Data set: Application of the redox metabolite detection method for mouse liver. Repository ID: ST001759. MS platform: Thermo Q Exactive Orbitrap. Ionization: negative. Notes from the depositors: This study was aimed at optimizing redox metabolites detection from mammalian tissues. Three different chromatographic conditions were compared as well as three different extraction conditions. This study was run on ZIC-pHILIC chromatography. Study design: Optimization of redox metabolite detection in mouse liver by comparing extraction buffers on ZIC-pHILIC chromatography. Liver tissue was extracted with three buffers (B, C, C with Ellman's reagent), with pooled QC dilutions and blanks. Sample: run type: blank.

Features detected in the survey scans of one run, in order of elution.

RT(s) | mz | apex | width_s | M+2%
492 | 225.150 | 1.5e4 | 3 | -
492 | 336.869 | 1.5e4 | 3 | -
492 | 89.043 | 1.2e4 | 8 | -
492 | 119.050 | 1.1e4 | 6 | -
494 | 133.066 | 2.2e4 | 83 | -
494 | 166.015 | 1.8e4 | 12 | -
494 | 163.077 | 1.8e4 | 14 | -
494 | 221.118 | 1.5e4 | 8 | -
494 | 466.989 | 1.3e4 | 5 | -
494 | 142.051 | 1.2e4 | 8 | -
495 | 336.899 | 2.3e4 | 8 | -
495 | 116.035 | 2.3e4 | 24 | -
495 | 77.970 | 1.9e4 | 41 | -
495 | 170.083 | 1.4e4 | 15 | -
495 | 431.031 | 1.3e4 | 12 | -
495 | 248.928 | 1.3e4 | 7 | -
495 | 134.865 | 1.3e4 | 23 | -
495 | 224.948 | 1.2e4 | 6 | -
497 | 125.097 | 2.4e4 | 33 | -
497 | 153.056 | 1.6e4 | 15 | -
497 | 120.045 | 1.3e4 | 8 | -
497 | 311.892 | 1.3e4 | 8 | -
497 | 309.280 | 1.3e4 | 19 | -
497 | 126.020 | 1.3e4 | 9 | -
498 | 139.015 | 1.6e4 | 6 | -
498 | 221.155 | 1.6e4 | 12 | -
498 | 254.919 | 1.5e4 | 6 | -
498 | 311.296 | 1.5e4 | 5 | -
498 | 260.918 | 1.2e4 | 5 | -
500 | 114.936 | 1.7e4 | 18 | -
500 | 154.015 | 1.7e4 | 9 | -
500 | 208.935 | 1.6e4 | 8 | -
500 | 172.917 | 1.5e4 | 29 | -
500 | 418.866 | 1.2e4 | 14 | -
501 | 394.966 | 2.5e4 | 5 | -
501 | 460.849 | 1.7e4 | 8 | -
501 | 182.931 | 1.3e4 | 6 | -
501 | 189.077 | 1.3e4 | 9 | -
501 | 175.025 | 1.3e4 | 8 | -
501 | 239.129 | 1.3e4 | 20 | -
503 | 257.240 | 2.0e4 | 3 | -
503 | 292.192 | 1.7e4 | 21 | -
503 | 313.079 | 1.5e4 | 15 | -
503 | 465.305 | 1.4e4 | 17 | -
503 | 236.125 | 1.4e4 | 8 | -
503 | 259.921 | 1.3e4 | 14 | -
503 | 166.066 | 1.2e4 | 18 | -
504 | 158.976 | 1.9e4 | 14 | -
504 | 315.058 | 1.6e4 | 12 | -
504 | 438.866 | 1.2e4 | 9 | -
506 | 187.061 | 2.0e4 | 32 | -
506 | 376.862 | 1.5e4 | 10 | -
506 | 142.051 | 1.4e4 | 12 | -
506 | 304.861 | 1.3e4 | 6 | -
507 | 206.047 | 2.1e4 | 18 | -
507 | 126.093 | 1.4e4 | 20 | -
507 | 236.105 | 1.4e4 | 5 | -
507 | 308.883 | 1.3e4 | 6 | -
507 | 275.935 | 1.1e4 | 11 | -
509 | 136.974 | 1.8e4 | 14 | -
509 | 314.887 | 1.6e4 | 8 | -
509 | 201.077 | 1.6e4 | 11 | -
509 | 149.995 | 1.5e4 | 15 | -
509 | 168.013 | 1.5e4 | 11 | -
509 | 113.036 | 1.5e4 | 6 | -
509 | 456.834 | 1.4e4 | 5 | -
510 | 105.990 | 1.9e4 | 9 | -
510 | 170.997 | 1.7e4 | 8 | -
510 | 107.934 | 1.7e4 | 18 | -
510 | 252.074 | 1.5e4 | 11 | -
510 | 235.134 | 1.4e4 | 3 | -
510 | 359.892 | 1.4e4 | 6 | -
510 | 310.902 | 1.1e4 | 8 | -
510 | 321.211 | 1.1e4 | 11 | -
512 | 199.134 | 2.3e4 | 39 | -
512 | 123.009 | 1.9e4 | 27 | -
512 | 321.896 | 1.8e4 | 12 | -
512 | 376.862 | 1.6e4 | 3 | -
513 | 291.895 | 2.0e4 | 9 | -
513 | 197.958 | 1.9e4 | 6 | -
513 | 130.096 | 1.7e4 | 17 | -
513 | 356.862 | 1.6e4 | 3 | -
513 | 235.905 | 1.5e4 | 3 | -
513 | 119.050 | 1.5e4 | 18 | -
513 | 186.115 | 1.4e4 | 14 | -
513 | 247.912 | 1.3e4 | 6 | -
513 | 394.864 | 1.3e4 | 9 | -
513 | 466.989 | 1.2e4 | 8 | -
513 | 322.863 | 1.2e4 | 5 | -
513 | 290.030 | 1.1e4 | 5 | -
515 | 234.933 | 2.3e4 | 6 | -
515 | 140.035 | 1.9e4 | 62 | -
515 | 213.150 | 1.5e4 | 8 | -
516 | 155.947 | 2.4e4 | 15 | -
516 | 143.035 | 2.4e4 | 106 | -
516 | 160.062 | 2.2e4 | 24 | -
516 | 398.874 | 1.4e4 | 14 | -
516 | 300.895 | 1.3e4 | 17 | -
516 | 247.931 | 1.3e4 | 3 | -
516 | 267.144 | 1.3e4 | 6 | -
516 | 291.160 | 1.2e4 | 17 | -
518 | 163.040 | 1.9e4 | 6 | -
518 | 257.240 | 1.9e4 | 9 | -
518 | 116.929 | 1.7e4 | 15 | -
518 | 182.956 | 1.7e4 | 9 | -
518 | 248.928 | 1.6e4 | 6 | -
518 | 181.087 | 1.4e4 | 12 | -
519 | 80.012 | 1.9e4 | 100 | -
519 | 197.097 | 1.8e4 | 6 | -
519 | 197.155 | 1.7e4 | 26 | -
519 | 142.051 | 1.6e4 | 18 | -
519 | 418.867 | 1.6e4 | 12 | -
519 | 240.059 | 1.5e4 | 10 | -
519 | 150.938 | 1.4e4 | 9 | -
519 | 255.901 | 1.3e4 | 15 | -
519 | 156.952 | 1.3e4 | 9 | -
519 | 127.051 | 1.2e4 | 12 | -
521 | 173.118 | 1.9e4 | 38 | -
521 | 126.020 | 1.6e4 | 18 | -
521 | 341.115 | 1.5e4 | 5 | -
521 | 359.892 | 1.2e4 | 8 | -
521 | 377.983 | 1.1e4 | 9 | -
522 | 211.134 | 2.3e4 | 92 | -
522 | 183.139 | 1.9e4 | 15 | -
522 | 212.075 | 1.9e4 | 26 | -
522 | 167.038 | 1.9e4 | 14 | -
522 | 259.921 | 1.9e4 | 6 | -
522 | 188.955 | 1.8e4 | 6 | -
522 | 213.150 | 1.7e4 | 15 | -
522 | 207.103 | 1.3e4 | 15 | -
523 | 450.818 | 1.4e4 | 18 | -
524 | 130.087 | 2.4e4 | 56 | -
524 | 130.051 | 1.7e4 | 8 | -
524 | 167.058 | 1.6e4 | 8 | -
524 | 94.030 | 1.6e4 | 30 | -
524 | 460.848 | 1.6e4 | 5 | -
524 | 166.051 | 1.2e4 | 6 | -
524 | 373.064 | 1.2e4 | 3 | -
524 | 190.919 | 1.1e4 | 6 | -
525 | 223.134 | 2.4e4 | 23 | -
525 | 249.171 | 2.0e4 | 12 | -
525 | 105.989 | 1.9e4 | 6 | -
525 | 221.155 | 1.7e4 | 11 | -
525 | 235.134 | 1.6e4 | 6 | -
525 | 372.067 | 1.6e4 | 8 | -
525 | 224.028 | 1.5e4 | 9 | -
525 | 254.919 | 1.4e4 | 11 | -
527 | 223.077 | 1.8e4 | 7 | -
527 | 376.862 | 1.5e4 | 13 | -
527 | 206.938 | 1.4e4 | 14 | -
527 | 221.082 | 1.1e4 | 3 | -
528 | 125.900 | 1.6e4 | 6 | -
528 | 119.035 | 1.5e4 | 12 | -
528 | 191.108 | 1.2e4 | 8 | -
530 | 157.051 | 2.5e4 | 30 | -
530 | 235.905 | 2.1e4 | 15 | -
530 | 239.129 | 1.5e4 | 5 | -
530 | 367.358 | 1.3e4 | 5 | -
530 | 308.883 | 1.2e4 | 12 | -
531 | 199.134 | 2.1e4 | 17 | -
531 | 358.881 | 1.8e4 | 3 | -
531 | 163.077 | 1.7e4 | 17 | -
531 | 247.912 | 1.7e4 | 10 | -
531 | 344.878 | 1.5e4 | 8 | -
531 | 341.869 | 1.5e4 | 11 | -
531 | 526.820 | 1.3e4 | 6 | -
531 | 178.096 | 1.3e4 | 12 | -
533 | 238.128 | 2.4e4 | 6 | -
533 | 227.129 | 1.9e4 | 12 | -
533 | 312.011 | 1.9e4 | 11 | -
533 | 253.145 | 1.7e4 | 9 | -
533 | 297.244 | 1.7e4 | 17 | -
533 | 321.211 | 1.7e4 | 6 | -
533 | 113.036 | 1.5e4 | 9 | -
533 | 322.872 | 1.4e4 | 5 | -
533 | 313.165 | 1.3e4 | 17 | -
533 | 291.161 | 1.3e4 | 8 | -
533 | 247.170 | 1.2e4 | 12 | -
534 | 154.015 | 2.4e4 | 51 | -
534 | 179.056 | 1.8e4 | 17 | -
534 | 151.051 | 1.7e4 | 6 | -
534 | 315.058 | 1.5e4 | 8 | -
534 | 197.118 | 1.3e4 | 12 | -
534 | 241.057 | 1.2e4 | 5 | -
534 | 227.166 | 1.1e4 | 8 | -
536 | 158.976 | 2.5e4 | 9 | -
536 | 255.901 | 2.2e4 | 6 | -
536 | 221.118 | 2.2e4 | 17 | -
536 | 314.887 | 2.0e4 | 19 | -
536 | 190.919 | 1.9e4 | 6 | -
536 | 139.077 | 1.8e4 | 12 | -
536 | 170.082 | 1.6e4 | 18 | -
536 | 311.891 | 1.6e4 | 5 | -
536 | 465.305 | 1.6e4 | 6 | -
536 | 172.106 | 1.3e4 | 8 | -
537 | 265.164 | 2.0e4 | 43 | -
537 | 206.047 | 1.9e4 | 32 | -
537 | 130.096 | 1.8e4 | 14 | -
537 | 153.056 | 1.5e4 | 9 | -
537 | 192.103 | 1.5e4 | 11 | -
